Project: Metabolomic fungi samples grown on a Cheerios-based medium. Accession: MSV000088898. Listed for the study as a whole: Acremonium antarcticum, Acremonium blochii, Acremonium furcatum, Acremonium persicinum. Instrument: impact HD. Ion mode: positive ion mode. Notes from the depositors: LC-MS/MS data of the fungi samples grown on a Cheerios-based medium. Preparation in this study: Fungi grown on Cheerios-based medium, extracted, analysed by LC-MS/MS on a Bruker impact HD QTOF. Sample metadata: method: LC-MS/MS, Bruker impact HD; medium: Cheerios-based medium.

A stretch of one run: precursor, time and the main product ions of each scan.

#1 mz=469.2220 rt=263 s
123.1158 = 8; 135.0428 = 21; 151.1111 = 2; 177.0531 = 4; 181.0485 = 5;
189.0537 = 3; 219.0648 = 8; 231.0648 = 100; 232.0679 = 15; 233.0755 = 2;
259.0586 = 2; 433.2021 = 3; 451.2122 = 4; 469.2238 = 5

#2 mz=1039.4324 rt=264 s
401.1747 = 3; 489.1884 = 16; 490.1913 = 4; 511.1964 = 43; 512.1998 = 16;
513.2021 = 5; 525.1740 = 8; 526.1808 = 6; 529.2086 = 21; 530.2110 = 7;
533.1790 = 100; 534.1819 = 20; 535.1857 = 3; 551.1877 = 5

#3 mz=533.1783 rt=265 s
135.0438 = 3; 189.0876 = 3; 231.0641 = 5; 232.0671 = 4; 313.1421 = 3;
323.0900 = 6; 401.1717 = 12; 402.1782 = 3; 459.1432 = 3; 489.1894 = 62;
490.1919 = 18; 491.1941 = 3; 530.2114 = 4; 533.1790 = 100

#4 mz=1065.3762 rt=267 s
475.1768 = 10; 493.1851 = 16; 511.1966 = 100; 512.1982 = 32; 513.2034 = 7;
519.1645 = 5; 527.2332 = 6; 533.1785 = 23; 534.1802 = 13; 537.1783 = 11;
551.1921 = 8; 552.1918 = 7; 555.1864 = 49; 556.1904 = 14

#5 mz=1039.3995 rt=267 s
221.1533 = 17; 261.0752 = 17; 475.1753 = 9; 491.2067 = 28; 492.2105 = 9;
493.1857 = 16; 509.2167 = 32; 510.2206 = 10; 511.1964 = 100; 512.1998 = 30;
527.2285 = 91; 528.2324 = 30; 529.2099 = 16; 533.1783 = 30

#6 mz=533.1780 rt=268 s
135.0434 = 4; 231.0649 = 7; 232.0695 = 5; 281.1044 = 12; 282.1086 = 4;
313.0971 = 4; 338.1751 = 14; 339.1784 = 3; 354.1709 = 5; 370.1627 = 2;
489.1872 = 5; 515.1699 = 3; 530.2108 = 2; 533.1782 = 100

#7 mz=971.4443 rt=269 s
134.0949 = 49; 135.0985 = 5; 231.0643 = 17; 232.0669 = 4; 303.1695 = 100;
304.1732 = 18; 320.1756 = 22; 321.1773 = 5; 439.2487 = 6; 479.2410 = 5;
483.2362 = 5; 511.1968 = 35; 512.2007 = 11; 573.2338 = 12

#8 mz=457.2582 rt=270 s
121.0639 = 3; 123.0065 = 2; 134.0952 = 2; 135.0431 = 29; 136.0464 = 2;
141.0172 = 1; 189.0540 = 4; 219.0646 = 3; 231.0648 = 100; 232.0679 = 14;
233.0702 = 2

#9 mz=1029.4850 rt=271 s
219.0655 = 5; 231.0646 = 100; 232.0681 = 14; 303.1705 = 8; 421.2361 = 5;
439.2484 = 48; 440.2497 = 11; 457.2563 = 4; 479.2411 = 17; 537.2130 = 8;
555.2209 = 10; 557.2373 = 7; 573.2343 = 35; 574.2368 = 12

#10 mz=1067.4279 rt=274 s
221.1528 = 16; 291.0864 = 19; 477.1916 = 15; 495.2022 = 18; 511.1979 = 10;
513.2124 = 92; 514.2152 = 24; 521.2166 = 29; 522.2203 = 7; 539.2283 = 33;
540.2325 = 10; 557.2397 = 100; 558.2411 = 26; 559.2468 = 6

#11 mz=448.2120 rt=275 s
259.0619 = 5; 260.0694 = 5; 264.1021 = 10; 274.0862 = 7; 277.0730 = 7;
278.0804 = 9; 292.0969 = 100; 293.1005 = 20; 309.0990 = 5; 310.1072 = 42;
311.1102 = 8; 324.1229 = 26; 325.1270 = 5; 448.2127 = 34

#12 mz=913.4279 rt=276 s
123.0400 = 9; 231.0648 = 9; 390.1481 = 16; 415.1950 = 8; 448.2119 = 100;
449.2147 = 25; 453.2255 = 11; 483.3652 = 33; 497.2189 = 39; 498.2208 = 14;
519.1935 = 20; 523.1965 = 11; 541.2083 = 32; 563.1919 = 24

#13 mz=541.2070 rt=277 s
179.0329 = 28; 199.1111 = 10; 221.1531 = 32; 231.0646 = 16; 231.1372 = 15;
275.0546 = 100; 276.0581 = 18; 303.0494 = 10; 313.0705 = 18; 339.0865 = 10;
351.0867 = 14; 505.1862 = 53; 506.1891 = 15; 523.1970 = 11

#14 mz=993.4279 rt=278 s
221.1528 = 13; 231.0642 = 10; 259.0593 = 4; 307.0965 = 3; 423.1795 = 3;
461.1955 = 23; 462.1994 = 7; 465.1908 = 2; 479.2064 = 27; 480.2098 = 8;
497.2173 = 100; 498.2206 = 28; 499.2228 = 5; 541.2078 = 2

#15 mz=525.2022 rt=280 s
327.1125 = 74; 328.1160 = 17; 339.1125 = 28; 354.0997 = 22; 355.1073 = 100;
356.1117 = 22; 367.1086 = 64; 368.1112 = 14; 372.1104 = 50; 373.1158 = 33;
385.1192 = 34; 397.1191 = 12; 415.1295 = 15; 423.1694 = 19

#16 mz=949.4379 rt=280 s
123.0401 = 11; 231.0621 = 18; 437.1480 = 73; 438.1523 = 17; 439.1588 = 9;
479.2124 = 10; 497.2259 = 19; 498.2229 = 12; 498.2542 = 15; 499.2208 = 9;
508.2309 = 13; 511.1976 = 100; 512.2010 = 26; 513.2023 = 19

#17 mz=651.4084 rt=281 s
337.1410 = 1; 437.2536 = 1; 531.3666 = 5; 532.3702 = 2; 591.3870 = 19;
592.3897 = 6; 593.3959 = 1; 649.3940 = 1; 651.4087 = 100

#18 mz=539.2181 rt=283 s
158.0599 = 68; 208.0753 = 47; 210.0543 = 61; 231.0642 = 88; 337.1395 = 52;
367.1093 = 83; 371.1041 = 41; 383.1040 = 61; 413.1141 = 76; 419.1438 = 63;
436.1448 = 56; 437.1490 = 100; 451.1675 = 56; 505.2136 = 68

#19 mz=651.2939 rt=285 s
123.0405 = 40; 123.1153 = 44; 137.0539 = 22; 179.0646 = 22; 181.0859 = 20;
209.0770 = 24; 283.1430 = 38; 323.1446 = 27; 337.1414 = 100; 338.1465 = 37;
341.1547 = 21; 358.2029 = 24; 591.3968 = 46; 592.3918 = 21

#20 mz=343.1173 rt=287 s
213.0516 = 2; 233.0433 = 2; 259.0589 = 7; 260.0631 = 1; 275.0547 = 2;
283.0620 = 1; 287.0553 = 50; 288.0576 = 9; 289.0601 = 1; 301.0693 = 21;
302.0748 = 5; 313.0711 = 1; 313.1075 = 1; 343.1179 = 100

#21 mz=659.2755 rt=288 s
137.0569 = 7; 157.1005 = 5; 181.0491 = 100; 181.0824 = 5; 211.0955 = 5;
355.1027 = 9; 370.0970 = 6; 371.1030 = 32; 372.1090 = 14; 383.1064 = 8;
413.2254 = 6; 437.1492 = 6; 439.1631 = 12; 440.1773 = 5

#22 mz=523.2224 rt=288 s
130.0642 = 4; 158.0589 = 8; 170.0587 = 8; 170.0952 = 24; 171.0983 = 4;
184.1111 = 100; 185.1142 = 15; 212.1062 = 81; 213.1099 = 13; 214.0485 = 7;
226.0491 = 4; 242.0438 = 13; 270.0384 = 8; 282.0395 = 4

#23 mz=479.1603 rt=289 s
158.0590 = 6; 327.1125 = 22; 342.0989 = 4; 343.1072 = 24; 344.1096 = 4;
355.1080 = 16; 370.0946 = 14; 371.1024 = 100; 372.1061 = 18; 383.1021 = 17;
384.1070 = 4; 397.1183 = 5; 421.1558 = 5; 439.1652 = 15

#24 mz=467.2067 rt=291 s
121.0634 = 3; 135.0431 = 30; 159.1165 = 4; 177.0535 = 8; 189.0533 = 3;
191.0696 = 4; 219.0651 = 3; 231.0647 = 100; 232.0682 = 16; 280.0968 = 2;
292.0970 = 11; 293.0989 = 3; 449.1968 = 3; 467.2064 = 20

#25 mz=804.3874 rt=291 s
123.0404 = 10; 137.0558 = 5; 153.0646 = 75; 154.0660 = 8; 209.0785 = 5;
231.0627 = 30; 232.0695 = 5; 270.1237 = 24; 282.1231 = 30; 338.1864 = 100;
339.1881 = 23; 449.1961 = 9; 467.2065 = 99; 468.2100 = 26

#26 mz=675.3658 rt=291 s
123.0401 = 4; 125.0700 = 6; 137.0579 = 5; 153.0648 = 100; 154.0670 = 13;
181.0493 = 6; 237.1104 = 4; 255.1215 = 5; 270.1243 = 11; 271.1233 = 4;
282.1219 = 22; 283.1266 = 4; 338.1864 = 62; 339.1892 = 14

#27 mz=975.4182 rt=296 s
123.1158 = 3; 151.1107 = 4; 309.0754 = 3; 311.0909 = 2; 419.1859 = 10;
420.1894 = 2; 436.1888 = 29; 437.1939 = 11; 449.1965 = 3; 461.1967 = 23;
462.2004 = 7; 479.2074 = 100; 480.2108 = 29; 481.2131 = 6

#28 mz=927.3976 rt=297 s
123.1151 = 8; 151.1131 = 10; 209.0784 = 7; 408.2056 = 6; 419.1856 = 13;
420.1934 = 9; 436.1888 = 31; 437.1961 = 10; 461.1983 = 21; 462.2022 = 10;
479.2076 = 100; 480.2114 = 27; 481.2181 = 9; 495.1944 = 7

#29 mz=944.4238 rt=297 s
134.0970 = 14; 151.1115 = 7; 303.1704 = 12; 419.1875 = 10; 436.1863 = 29;
437.1911 = 8; 449.1982 = 7; 461.1970 = 18; 462.1990 = 9; 479.2073 = 100;
480.2098 = 25; 481.2213 = 12; 529.2107 = 17; 530.2153 = 7

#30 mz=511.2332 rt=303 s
123.1154 = 21; 309.0750 = 19; 311.0911 = 20; 325.0714 = 17; 347.0913 = 16;
351.1230 = 17; 365.1024 = 36; 366.1066 = 14; 408.1934 = 38; 419.1858 = 36;
436.1884 = 100; 437.1925 = 42; 461.1962 = 31; 479.2076 = 38

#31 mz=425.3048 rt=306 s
81.0692 = 10; 173.0944 = 7; 195.1156 = 7; 197.1319 = 5; 209.1321 = 5;
213.1266 = 11; 224.1544 = 5; 241.1582 = 6; 249.1633 = 5; 253.1574 = 17;
267.1731 = 38; 268.1815 = 100; 269.1859 = 24; 425.3049 = 69

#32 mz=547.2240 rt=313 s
208.0757 = 21; 355.1088 = 24; 371.1032 = 100; 381.0865 = 19; 383.1027 = 64;
419.1401 = 29; 420.1438 = 21; 436.1432 = 30; 437.1505 = 55; 438.1565 = 51;
439.1663 = 56; 451.1654 = 31; 505.2134 = 36; 507.2297 = 53

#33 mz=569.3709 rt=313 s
143.1172 = 10; 171.1119 = 19; 243.1737 = 20; 272.2006 = 100; 273.2037 = 20;
343.2392 = 45; 344.2425 = 10; 371.2335 = 43; 371.2684 = 24; 399.2635 = 9;
460.1398 = 36; 461.1470 = 13; 470.3020 = 15; 529.2122 = 23

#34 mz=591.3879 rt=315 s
279.1551 = 1; 375.2501 = 2; 377.2324 = 2; 531.3665 = 34; 532.3699 = 10;
533.3729 = 2; 591.3884 = 100

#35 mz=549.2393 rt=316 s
327.1128 = 22; 343.1084 = 13; 355.1074 = 27; 369.0870 = 10; 370.0938 = 15;
371.1027 = 100; 372.1064 = 24; 383.1030 = 62; 384.1062 = 15; 421.1555 = 12;
438.1581 = 34; 439.1649 = 41; 451.1657 = 18; 507.2288 = 27

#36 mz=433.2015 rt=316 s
147.0431 = 35; 201.0901 = 4; 237.0900 = 5; 265.0858 = 8; 293.0796 = 7;
309.0759 = 49; 310.0790 = 9; 321.0760 = 43; 322.0796 = 7; 359.1274 = 7;
365.1394 = 11; 377.1392 = 100; 378.1423 = 24; 433.2026 = 21

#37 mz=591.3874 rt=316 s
111.0803 = 1; 123.0410 = 2; 255.1222 = 1; 339.1099 = 2; 355.1082 = 4;
367.1135 = 3; 375.2499 = 2; 377.2314 = 2; 385.1192 = 2; 435.1711 = 1;
531.3659 = 36; 532.3699 = 11; 533.3766 = 2; 591.3884 = 100

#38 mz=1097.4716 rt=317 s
371.1041 = 7; 383.1049 = 20; 384.1048 = 6; 438.1550 = 10; 439.1603 = 38;
440.1742 = 6; 451.1653 = 19; 452.1715 = 8; 493.1580 = 6; 507.2285 = 100;
508.2329 = 34; 549.2380 = 11; 550.2408 = 6; 606.3402 = 8

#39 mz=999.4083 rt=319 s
123.1165 = 9; 151.1104 = 18; 315.1595 = 20; 418.1749 = 7; 434.1732 = 16;
435.1792 = 12; 459.1820 = 15; 461.1921 = 12; 477.1909 = 100; 478.1942 = 25;
479.2011 = 10; 493.1867 = 14; 495.2012 = 24; 507.2295 = 8

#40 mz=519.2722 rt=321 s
130.0629 = 8; 158.0602 = 8; 214.0488 = 7; 270.0406 = 42; 271.1320 = 10;
282.0414 = 15; 297.1021 = 8; 299.1151 = 8; 309.1053 = 7; 343.1085 = 10;
399.0967 = 15; 455.1625 = 8; 517.3776 = 12; 519.2729 = 100

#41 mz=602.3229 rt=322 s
153.0645 = 25; 169.0598 = 28; 198.1277 = 12; 281.1154 = 14; 336.1707 = 28;
337.1784 = 100; 338.1827 = 25; 348.1711 = 16; 349.1773 = 36; 350.1860 = 76;
351.1881 = 15; 354.1825 = 28; 366.1809 = 19; 585.3204 = 17

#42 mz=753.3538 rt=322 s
153.0906 = 10; 251.1781 = 10; 355.1082 = 16; 370.0938 = 8; 371.1030 = 100;
372.1070 = 23; 383.1040 = 45; 384.1067 = 11; 437.1493 = 25; 439.1664 = 72;
440.1697 = 21; 449.1508 = 9; 505.2123 = 23; 753.3562 = 15

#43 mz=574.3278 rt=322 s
123.0432 = 3; 123.1153 = 3; 137.0552 = 3; 181.0823 = 3; 195.0989 = 2;
198.1273 = 10; 199.1294 = 3; 203.1424 = 3; 255.1247 = 3; 315.2059 = 4;
359.1967 = 7; 377.2086 = 100; 378.2090 = 19; 379.2144 = 3

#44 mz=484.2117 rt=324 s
246.0923 = 9; 292.0959 = 9; 304.0971 = 22; 305.1027 = 7; 318.0746 = 8;
319.0815 = 9; 320.0914 = 43; 321.0960 = 8; 330.0772 = 13; 332.0919 = 24;
347.0779 = 12; 348.0863 = 100; 349.0905 = 28; 360.0870 = 18

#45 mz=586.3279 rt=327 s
125.0700 = 9; 142.0634 = 4; 153.0647 = 100; 154.0681 = 8; 198.1265 = 23;
199.1294 = 4; 203.1423 = 5; 231.1369 = 4; 270.1213 = 10; 282.1227 = 23;
283.1266 = 5; 338.1855 = 58; 339.1899 = 15; 568.3148 = 4

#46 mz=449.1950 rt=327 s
147.0444 = 11; 163.0383 = 14; 173.0930 = 11; 175.1108 = 17; 189.0170 = 21;
217.0847 = 9; 231.1001 = 10; 325.0695 = 18; 337.0692 = 31; 381.1333 = 52;
382.1357 = 18; 393.1331 = 100; 394.1367 = 29; 449.1955 = 92

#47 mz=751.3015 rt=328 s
123.1154 = 9; 249.1121 = 23; 272.1378 = 5; 297.1476 = 15; 315.1586 = 100;
316.1610 = 23; 383.1025 = 9; 436.1398 = 6; 437.1479 = 7; 505.2095 = 6;
667.2777 = 6; 685.2909 = 10; 707.3500 = 5; 735.3395 = 9

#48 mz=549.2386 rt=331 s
327.1128 = 15; 342.0979 = 5; 343.1080 = 12; 355.1074 = 16; 370.0959 = 12;
371.1025 = 100; 372.1067 = 24; 383.1030 = 33; 384.1071 = 8; 421.1575 = 6;
438.1586 = 8; 439.1669 = 25; 440.1703 = 6; 507.2289 = 9

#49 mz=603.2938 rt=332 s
153.0612 = 4; 181.0806 = 4; 211.0960 = 4; 237.1086 = 3; 309.1456 = 8;
311.1263 = 4; 329.1576 = 4; 337.1813 = 4; 350.1892 = 4; 353.1356 = 10;
371.1483 = 11; 575.2993 = 3; 601.2772 = 32; 603.2922 = 100

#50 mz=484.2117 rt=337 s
158.0591 = 3; 175.0381 = 8; 231.0277 = 10; 246.0899 = 7; 292.0959 = 10;
302.0801 = 6; 319.0843 = 4; 320.0912 = 47; 321.0950 = 11; 330.0749 = 14;
331.0799 = 3; 348.0867 = 100; 349.0904 = 22; 360.0865 = 4

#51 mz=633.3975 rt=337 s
123.1140 = 1; 359.2216 = 1; 417.2625 = 1; 419.2393 = 1; 513.3557 = 6;
514.3578 = 2; 573.3763 = 22; 574.3810 = 7; 575.3832 = 2; 633.3978 = 100

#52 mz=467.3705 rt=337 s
311.2964 = 1; 368.3518 = 1; 393.3342 = 2; 405.3701 = 12; 406.3720 = 4;
421.3648 = 1; 449.3607 = 8; 450.3631 = 3; 451.3654 = 1; 467.3712 = 100

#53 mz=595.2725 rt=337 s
207.0086 = 6; 301.1252 = 6; 303.0985 = 5; 304.1125 = 36; 305.1189 = 8;
314.1480 = 19; 329.1203 = 47; 330.1245 = 7; 345.1184 = 9; 347.1310 = 100;
348.1346 = 24; 349.1305 = 9; 577.2614 = 9; 595.2684 = 5

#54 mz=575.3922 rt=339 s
359.2558 = 4; 360.2605 = 1; 361.2346 = 3; 515.3710 = 56; 516.3743 = 18;
517.3770 = 3; 575.3921 = 100

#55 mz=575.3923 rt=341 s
123.0412 = 4; 137.0948 = 3; 181.0845 = 3; 195.0994 = 5; 197.0744 = 3;
255.1244 = 4; 359.2569 = 5; 361.2353 = 4; 515.3724 = 57; 516.3740 = 13;
517.3771 = 3; 573.2907 = 3; 573.3991 = 3; 575.3934 = 100

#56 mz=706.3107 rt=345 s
123.0405 = 16; 137.0573 = 10; 181.0820 = 12; 337.1399 = 35; 341.1570 = 13;
353.1397 = 31; 358.1526 = 39; 359.1587 = 100; 360.1342 = 11; 360.1643 = 27;
361.1372 = 9; 375.1581 = 11; 376.1603 = 13; 706.3130 = 93

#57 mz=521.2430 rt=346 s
314.1038 = 6; 341.0907 = 5; 342.0989 = 44; 343.1020 = 10; 356.1150 = 6;
357.1226 = 61; 358.1254 = 15; 370.0938 = 31; 371.0966 = 8; 384.1104 = 4;
385.1176 = 100; 386.1210 = 27; 397.1181 = 8; 453.1810 = 11

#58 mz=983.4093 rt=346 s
123.1173 = 4; 151.1099 = 6; 354.2360 = 3; 419.1860 = 10; 420.1875 = 3;
436.1872 = 24; 437.1930 = 11; 439.2918 = 5; 449.1960 = 3; 461.1948 = 21;
462.2003 = 5; 479.2061 = 100; 480.2090 = 29; 481.2124 = 6

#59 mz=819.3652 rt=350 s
123.0408 = 4; 123.1153 = 2; 237.1083 = 3; 255.1191 = 2; 269.1453 = 3;
272.1393 = 4; 297.1478 = 15; 298.1504 = 4; 299.1682 = 2; 315.1599 = 100;
316.1638 = 17; 317.1729 = 7; 459.2199 = 3; 543.3403 = 2

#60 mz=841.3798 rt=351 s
151.1105 = 19; 313.1434 = 37; 331.1540 = 98; 332.1587 = 23; 419.1870 = 27;
436.1866 = 49; 437.1942 = 23; 461.1963 = 43; 479.2063 = 100; 480.2094 = 27;
489.1901 = 30; 791.3450 = 18; 809.3552 = 24; 810.3592 = 19

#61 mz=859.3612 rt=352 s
123.0414 = 6; 297.1462 = 12; 315.1588 = 100; 316.1618 = 16; 403.1932 = 22;
407.1983 = 6; 407.2354 = 7; 409.1809 = 9; 409.2184 = 8; 476.2992 = 63;
477.3046 = 18; 543.3367 = 7; 561.3490 = 11; 831.3362 = 7

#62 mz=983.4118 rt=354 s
123.1155 = 4; 151.1100 = 4; 309.0749 = 2; 311.0906 = 3; 408.1947 = 3;
419.1854 = 9; 436.1880 = 31; 437.1921 = 10; 449.1976 = 3; 461.1955 = 23;
462.1991 = 8; 479.2065 = 100; 480.2103 = 28; 481.2113 = 6

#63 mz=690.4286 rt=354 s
123.0406 = 13; 123.1162 = 9; 153.0545 = 9; 183.0613 = 14; 197.0772 = 16;
255.1190 = 27; 289.1419 = 11; 305.2445 = 23; 329.1528 = 14; 337.1765 = 10;
369.1511 = 9; 385.1757 = 10; 474.2862 = 9; 690.4313 = 100

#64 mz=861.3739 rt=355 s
269.1549 = 2; 272.1387 = 3; 273.1472 = 2; 297.1477 = 13; 298.1500 = 3;
315.1586 = 100; 316.1622 = 20; 317.1646 = 3; 505.2110 = 1

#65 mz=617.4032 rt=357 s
341.2458 = 2; 343.2241 = 3; 344.2283 = 1; 401.2659 = 2; 402.2692 = 1;
403.2455 = 2; 404.2500 = 1; 497.3605 = 16; 498.3644 = 5; 499.3654 = 1;
557.3816 = 36; 558.3849 = 13; 559.3868 = 2; 617.4033 = 100

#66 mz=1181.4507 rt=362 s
405.0778 = 24; 406.0846 = 24; 423.0864 = 17; 424.0942 = 32; 774.2476 = 18;
776.2607 = 73; 777.2654 = 32; 792.2561 = 36; 794.2714 = 100; 795.2745 = 48;
810.2666 = 60; 811.2730 = 29; 828.2769 = 93; 829.2781 = 39

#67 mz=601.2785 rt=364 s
123.0396 = 40; 137.0554 = 16; 181.0826 = 27; 209.0766 = 31; 211.0938 = 19;
249.1092 = 19; 255.1203 = 18; 267.1220 = 26; 295.1172 = 24; 323.1428 = 14;
357.1337 = 26; 407.2394 = 100; 408.2413 = 31; 558.2565 = 15

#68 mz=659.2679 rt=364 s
123.0415 = 14; 123.1171 = 11; 137.0571 = 8; 195.0975 = 8; 209.0761 = 18;
223.0952 = 11; 247.0407 = 8; 255.1196 = 9; 303.1044 = 62; 304.1079 = 10;
341.1514 = 9; 345.1150 = 100; 346.1202 = 23; 657.3613 = 31

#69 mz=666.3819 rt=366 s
138.0641 = 9; 151.0733 = 11; 152.0823 = 5; 154.0589 = 7; 195.0997 = 6;
198.1256 = 7; 237.1098 = 5; 266.1512 = 6; 271.1166 = 5; 295.1507 = 23;
309.1654 = 11; 407.2405 = 100; 408.2428 = 24; 423.2313 = 9

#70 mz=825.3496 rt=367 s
123.1159 = 19; 151.1103 = 23; 287.1645 = 10; 313.1436 = 27; 331.1533 = 87;
332.1575 = 17; 434.1724 = 35; 435.1797 = 38; 436.1835 = 10; 477.1915 = 100;
478.1946 = 31; 487.1769 = 15; 807.3385 = 22; 808.3427 = 13

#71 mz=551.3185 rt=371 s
123.0388 = 7; 123.0793 = 10; 123.1135 = 5; 205.0870 = 5; 209.0790 = 9;
211.0929 = 7; 237.1104 = 9; 265.1025 = 6; 295.1119 = 5; 309.1701 = 6;
495.2601 = 16; 549.3295 = 8; 549.3633 = 8; 551.3185 = 100

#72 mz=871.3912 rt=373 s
123.1143 = 16; 151.1106 = 12; 331.1534 = 36; 332.1564 = 13; 449.1959 = 21;
480.2111 = 23; 491.2056 = 100; 492.2084 = 39; 523.2326 = 40; 524.2347 = 13;
533.2159 = 13; 551.3193 = 13; 821.3498 = 24; 853.3829 = 16

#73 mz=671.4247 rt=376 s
123.0401 = 2; 137.0564 = 1; 151.0711 = 3; 209.0763 = 1; 360.2142 = 41;
361.2175 = 9; 362.2190 = 1; 407.2404 = 46; 408.2444 = 10; 409.2478 = 2;
615.3611 = 5; 616.3646 = 2; 669.4084 = 2; 671.4252 = 100

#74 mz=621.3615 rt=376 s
123.0401 = 1; 237.1097 = 1; 329.1581 = 1; 519.2944 = 3; 521.3090 = 6;
522.3105 = 2; 540.0071 = 2; 544.2887 = 1; 547.2877 = 1; 565.2974 = 2;
618.3597 = 3; 619.3621 = 2; 619.4396 = 1; 621.3622 = 100

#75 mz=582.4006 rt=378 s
169.0482 = 20; 202.1215 = 18; 204.1378 = 29; 230.1169 = 87; 232.1325 = 100;
233.1362 = 16; 248.1277 = 24; 258.1120 = 19; 260.1280 = 12; 276.1224 = 84;
277.1260 = 13; 294.1338 = 26; 304.1174 = 41; 322.1285 = 54

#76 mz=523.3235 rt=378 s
123.0392 = 2; 181.0829 = 1; 209.0789 = 2; 221.1093 = 1; 235.1304 = 2;
237.1103 = 1; 251.1247 = 2; 267.1204 = 2; 409.1872 = 1; 465.2461 = 8;
466.2498 = 3; 467.2640 = 6; 521.3088 = 84; 523.3239 = 100

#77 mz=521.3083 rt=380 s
123.0409 = 1; 123.0779 = 1; 137.0574 = 1; 193.0835 = 1; 223.0914 = 1;
347.1815 = 1; 409.1849 = 1; 447.2369 = 1; 465.2448 = 14; 466.2485 = 4;
467.2578 = 1; 519.4083 = 1; 519.4919 = 1; 521.3088 = 100

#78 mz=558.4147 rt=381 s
123.0412 = 100; 123.1148 = 54; 137.0553 = 44; 181.0829 = 68; 195.0971 = 41;
197.0777 = 63; 209.0779 = 38; 223.0967 = 36; 237.1099 = 62; 255.1185 = 42;
295.1521 = 34; 486.4299 = 43; 522.3942 = 50; 540.4070 = 40

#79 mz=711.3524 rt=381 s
123.0395 = 8; 123.1155 = 26; 151.1105 = 23; 309.0745 = 9; 347.0933 = 7;
390.1805 = 7; 418.1785 = 28; 419.1849 = 29; 420.1904 = 11; 433.1989 = 11;
461.1960 = 100; 462.1999 = 28; 668.3399 = 7; 711.3552 = 12

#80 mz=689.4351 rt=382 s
123.0406 = 7; 137.0551 = 7; 197.0786 = 5; 251.1110 = 5; 255.1201 = 7;
307.0980 = 6; 329.1567 = 10; 353.1750 = 11; 381.1705 = 7; 517.3256 = 5;
633.3733 = 10; 686.4404 = 8; 687.4694 = 6; 689.4360 = 100

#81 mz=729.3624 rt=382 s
123.0402 = 14; 123.1160 = 23; 137.0555 = 13; 151.1116 = 26; 181.0811 = 8;
309.0749 = 8; 418.1771 = 18; 419.1815 = 20; 420.1887 = 11; 461.1963 = 100;
462.1987 = 24; 463.2024 = 9; 711.3571 = 24; 712.3569 = 9

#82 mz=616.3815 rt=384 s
123.0396 = 1; 195.0994 = 1; 209.0787 = 1; 246.1486 = 1; 290.1380 = 1;
329.1598 = 1; 336.1430 = 1; 486.2487 = 1; 504.2582 = 1; 560.3183 = 8;
561.3238 = 3; 562.3336 = 3; 563.3334 = 1; 616.3818 = 100

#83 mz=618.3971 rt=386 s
123.0407 = 4; 137.0574 = 2; 181.0831 = 2; 255.1167 = 2; 267.1003 = 2;
295.0942 = 2; 313.1609 = 2; 329.1560 = 2; 369.1682 = 2; 560.3199 = 4;
562.3344 = 6; 563.3396 = 2; 616.3813 = 48; 618.3976 = 100

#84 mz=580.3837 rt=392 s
202.1217 = 6; 228.1015 = 6; 302.1741 = 28; 330.1690 = 15; 348.1794 = 13;
362.2321 = 17; 376.2478 = 9; 404.2429 = 31; 405.2460 = 8; 422.2537 = 6;
478.3153 = 23; 479.3187 = 8; 524.3223 = 9; 580.3834 = 100

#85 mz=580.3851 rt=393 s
123.0392 = 18; 209.0767 = 18; 237.1098 = 17; 267.1212 = 20; 295.1499 = 18;
302.1751 = 41; 330.1699 = 24; 348.1812 = 17; 376.2496 = 19; 404.2451 = 30;
478.3139 = 23; 541.3886 = 49; 542.3882 = 21; 580.3883 = 100

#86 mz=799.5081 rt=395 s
123.0409 = 3; 255.1208 = 2; 279.1562 = 9; 360.2116 = 3; 389.0806 = 2;
407.2417 = 3; 413.1142 = 2; 467.3702 = 2; 541.3832 = 3; 663.4086 = 12;
664.4084 = 5; 743.4453 = 4; 797.5123 = 11; 799.5097 = 100

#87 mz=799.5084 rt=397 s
91.0382 = 2; 123.0407 = 2; 151.0717 = 4; 219.1222 = 3; 279.1570 = 4;
407.2402 = 42; 408.2438 = 10; 488.2989 = 34; 489.2995 = 9; 490.3033 = 2;
499.3781 = 2; 663.4066 = 11; 664.4099 = 4; 799.5093 = 100

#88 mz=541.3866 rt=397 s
123.0405 = 14; 137.0560 = 8; 179.1026 = 6; 181.0820 = 12; 193.0809 = 6;
209.0799 = 8; 221.1136 = 6; 237.1095 = 7; 256.2652 = 6; 479.3504 = 15;
481.3654 = 43; 482.3699 = 13; 539.3698 = 100; 541.3862 = 91

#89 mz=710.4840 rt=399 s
284.1274 = 76; 286.1430 = 47; 302.1380 = 71; 304.1532 = 22; 312.1224 = 30;
314.1373 = 24; 330.1331 = 100; 331.1361 = 22; 348.1433 = 73; 358.1282 = 26;
376.1385 = 96; 386.1961 = 46; 394.1502 = 28; 404.2067 = 27

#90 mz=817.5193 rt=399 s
123.0428 = 1; 197.0758 = 1; 209.0816 = 1; 237.1082 = 1; 255.1178 = 1;
645.4085 = 1; 646.4037 = 1; 732.4651 = 1; 733.4698 = 1; 761.4552 = 3;
762.4606 = 1; 763.4670 = 1; 817.5190 = 100

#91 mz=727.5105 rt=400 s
284.1281 = 18; 302.1392 = 15; 330.1337 = 31; 348.1432 = 22; 374.1251 = 12;
376.1376 = 34; 386.1955 = 24; 394.1470 = 14; 600.3113 = 13; 618.3229 = 14;
656.3787 = 13; 674.3863 = 100; 675.3903 = 29; 676.4008 = 91
